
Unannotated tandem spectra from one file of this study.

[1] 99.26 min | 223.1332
     mass    height
 105.0698        48
 109.0305        38
 109.0676        40
 111.0808        36
 116.9718        54
 121.0651        47
 123.0809        52
 129.0704        41
 135.1170        67
 137.0967        33
 139.0746        42
 147.0819        48
 151.1140        79
 162.1029        32
 163.0773        62
 163.1129        32
 172.0883        66
 172.0979        31
 177.1257        68
 181.1223        81
 205.1232        60
 223.1323       100
